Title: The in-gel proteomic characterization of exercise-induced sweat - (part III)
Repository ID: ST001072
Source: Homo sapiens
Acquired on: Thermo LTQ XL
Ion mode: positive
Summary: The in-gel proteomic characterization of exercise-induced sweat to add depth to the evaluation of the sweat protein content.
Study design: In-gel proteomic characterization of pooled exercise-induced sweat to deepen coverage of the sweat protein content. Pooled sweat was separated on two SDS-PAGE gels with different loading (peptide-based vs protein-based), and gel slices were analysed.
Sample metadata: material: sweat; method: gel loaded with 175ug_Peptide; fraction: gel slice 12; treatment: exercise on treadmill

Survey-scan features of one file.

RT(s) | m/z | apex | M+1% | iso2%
3673 | 429.241 | 1.4e3 | - | -
3683 | 758.416 | 4.8e3 | 45 | -
3683 | 1116.985 | 3.9e3 | - | -
3683 | 1025.042 | 3.6e3 | - | -
3683 | 1122.777 | 2.8e3 | - | -
3683 | 523.263 | 2.2e3 | - | -
3693 | 664.342 | 6.0e3 | - | -
3693 | 1045.566 | 5.3e3 | 79 | -
3693 | 1119.782 | 5.3e3 | - | -
3693 | 437.215 | 5.0e3 | - | -
3693 | 1144.246 | 3.1e3 | - | -
3693 | 1391.976 | 2.9e3 | - | -
3693 | 1118.581 | 2.2e3 | - | -
3693 | 845.448 | 1.9e3 | - | -
3702 | 413.267 | 5.9e3 | 25 | -
3702 | 1120.564 | 5.8e3 | 63 | -
3702 | 1119.982 | 5.1e3 | - | -
3702 | 1201.692 | 4.7e3 | - | -
3702 | 357.147 | 4.6e3 | - | -
3702 | 932.481 | 4.1e3 | - | -
3702 | 1017.043 | 3.8e3 | - | -
3702 | 682.860 | 2.9e3 | - | -
3702 | 467.205 | 2.5e3 | - | -
3702 | 367.993 | 2.4e3 | - | -
3708 | 880.444 | 2.8e3 | - | -
3710 | 1131.585 | 2.8e3 | - | -
3712 | 590.326 | 3.1e3 | - | -
3714 | 371.163 | 4.2e3 | - | -
3724 | 356.894 | 2.2e3 | - | -
3729 | 374.854 | 1.9e3 | - | -
3729 | 358.890 | 1.5e3 | - | -
3731 | 430.088 | 1.4e3 | - | -
3732 | 430.838 | 7.5e2 | - | -
3734 | 369.123 | 9.1e2 | - | -
3740 | 428.841 | 1.6e3 | - | -
3740 | 371.944 | 1.4e3 | - | -
3741 | 376.900 | 6.1e3 | - | -
3741 | 452.881 | 1.5e3 | - | -
3741 | 518.736 | 8.0e2 | - | -
3741 | 423.887 | 7.2e2 | - | -
3750 | 371.102 | 1.1e3 | - | -
3751 | 352.872 | 2.0e3 | - | -
3752 | 373.081 | 1.4e3 | - | -
3755 | 1521.928 | 1.1e3 | - | -
3756 | 401.789 | 1.0e3 | - | -
3756 | 401.985 | 1.0e3 | - | -
3760 | 425.772 | 8.1e2 | - | -
3762 | 431.086 | 1.2e3 | - | -
3767 | 420.993 | 1.5e3 | - | -
3768 | 417.034 | 1.3e3 | - | -
3770 | 366.849 | 8.0e2 | - | -
3772 | 394.795 | 7.8e2 | - | -
3772 | 388.795 | 7.5e2 | - | -
3773 | 384.786 | 1.2e3 | - | -
3773 | 368.845 | 8.6e2 | - | -
3773 | 356.787 | 8.4e2 | - | -
3778 | 352.872 | 1.5e3 | - | -
3780 | 359.789 | 1.1e3 | - | -
3796 | 417.034 | 1.2e3 | - | -
3796 | 682.860 | 1.0e3 | - | -
3796 | 369.123 | 9.9e2 | - | -
3798 | 1521.932 | 1.1e3 | - | -
3798 | 362.838 | 8.9e2 | - | -
3803 | 438.819 | 1.3e3 | - | -
3803 | 373.081 | 8.5e2 | - | -
3812 | 450.812 | 7.3e2 | - | -
3818 | 392.842 | 7.4e2 | - | -
3823 | 394.783 | 9.7e2 | - | -
3823 | 359.789 | 9.3e2 | - | -
3823 | 351.845 | 6.3e2 | - | -
3823 | 376.857 | 4.5e2 | - | -
